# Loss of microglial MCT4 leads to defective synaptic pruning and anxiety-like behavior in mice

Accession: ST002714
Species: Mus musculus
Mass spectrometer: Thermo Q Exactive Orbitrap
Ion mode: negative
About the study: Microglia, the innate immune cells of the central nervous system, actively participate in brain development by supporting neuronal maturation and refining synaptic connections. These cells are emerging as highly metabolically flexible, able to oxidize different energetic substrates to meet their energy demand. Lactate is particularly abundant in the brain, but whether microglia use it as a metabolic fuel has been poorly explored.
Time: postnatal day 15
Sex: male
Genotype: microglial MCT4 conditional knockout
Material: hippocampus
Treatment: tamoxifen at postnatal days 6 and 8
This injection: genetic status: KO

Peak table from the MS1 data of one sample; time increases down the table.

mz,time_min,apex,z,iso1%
167.056,0.06,3.7e3,-,-
171.066,0.08,3.3e3,-,-
204.903,0.09,3.2e3,-,-
213.934,0.10,3.5e3,-,-
118.950,0.10,3.3e3,-,-
172.141,0.13,3.4e3,-,-
115.002,0.14,4.2e3,-,-
134.959,0.16,4.2e3,-,-
130.013,0.18,3.5e3,-,-
91.029,0.19,6.4e4,-,-
145.061,0.20,3.2e3,-,-
95.979,0.22,7.3e4,-,-
142.974,0.22,3.5e3,-,-
91.029,0.23,6.5e4,-,-
99.005,0.23,6.2e4,-,-
75.026,0.23,3.8e3,-,-
274.883,0.23,3.3e3,-,-
94.982,0.24,9.4e3,-,-
192.077,0.24,3.3e3,-,-
92.024,0.25,7.6e4,-,-
109.003,0.25,6.4e3,-,-
114.037,0.25,3.8e3,-,-
186.899,0.25,3.7e3,-,-
137.023,0.26,3.6e3,-,-
80.024,0.27,3.4e3,-,-
84.989,0.28,9.9e4,-,-
197.902,0.28,9.3e3,-,-
113.987,0.28,4.5e3,-,-
214.948,0.28,4.3e3,-,-
159.040,0.28,3.6e3,-,-
168.027,0.28,3.4e3,-,-
95.979,0.31,7.2e4,-,-
283.264,0.31,4.1e3,-,-
208.903,0.31,3.5e3,-,-
213.149,0.31,3.4e3,-,-
177.982,0.31,3.3e3,-,-
209.900,0.31,3.5e3,-,-
227.041,0.32,3.2e3,-,-
115.002,0.33,4.2e3,-,-
159.066,0.34,3.2e3,-,-
108.922,0.36,4.1e3,-,-
274.883,0.36,3.9e3,-,-
134.959,0.36,3.9e3,-,-
140.977,0.38,3.6e3,-,-
91.029,0.39,5.9e4,-,-
179.946,0.39,5.8e3,-,-
212.937,0.39,4.1e3,-,-
161.046,0.39,3.9e3,-,-
193.926,0.41,7.1e3,-,-
192.928,0.41,4.7e3,-,-
93.945,0.42,4.0e3,-,-
95.979,0.43,6.3e4,-,-
144.998,0.43,6.9e3,-,-
154.910,0.43,5.1e3,-,-
162.954,0.43,4.2e3,-,-
134.895,0.43,4.0e3,-,-
256.910,0.43,3.4e3,-,-
201.025,0.44,2.5e4,-,-
208.960,0.44,6.2e3,-,-
236.992,0.44,5.0e3,-,-
178.971,0.44,3.7e3,-,-
180.965,0.44,3.7e3,-,-
278.908,0.44,3.4e3,-,-
140.985,0.45,9.6e4,-,-
134.938,0.45,3.5e3,-,-
194.960,0.46,5.3e3,-,-
198.953,0.46,5.0e3,-,-
152.970,0.46,4.8e3,-,-
130.058,0.46,3.7e3,-,-
95.979,0.49,5.7e4,-,-
118.965,0.49,5.2e4,-,-
238.954,0.49,2.2e4,-,-
187.009,0.49,2.2e4,-,-
196.943,0.49,2.1e4,-,-
224.938,0.49,1.7e4,-,-
172.993,0.49,1.7e4,-,-
222.976,0.49,9.1e3,-,-
228.964,0.49,6.4e3,-,-
220.995,0.49,5.8e3,-,-
256.958,0.49,5.6e3,-,-
158.977,0.49,4.2e3,-,-
199.918,0.49,4.0e3,-,-
190.930,0.49,3.9e3,-,-
184.937,0.49,3.7e3,-,-
222.914,0.49,3.4e3,-,-
233.867,0.49,3.2e3,-,-
146.960,0.50,8.1e4,-,-
174.991,0.50,7.5e4,-,-
174.954,0.50,7.3e4,-,-
116.923,0.50,7.7e3,-,-
172.885,0.50,7.6e3,-,-
270.975,0.50,6.0e3,-,-
242.979,0.50,4.4e3,-,-
178.932,0.50,4.2e3,-,-
214.948,0.50,3.7e3,-,-
342.044,0.50,6.7e4,-,-
316.890,0.50,6.9e3,-,-
206.979,0.50,5.4e3,-,-
216.050,0.51,6.7e4,-,-
370.056,0.51,4.5e4,-,-
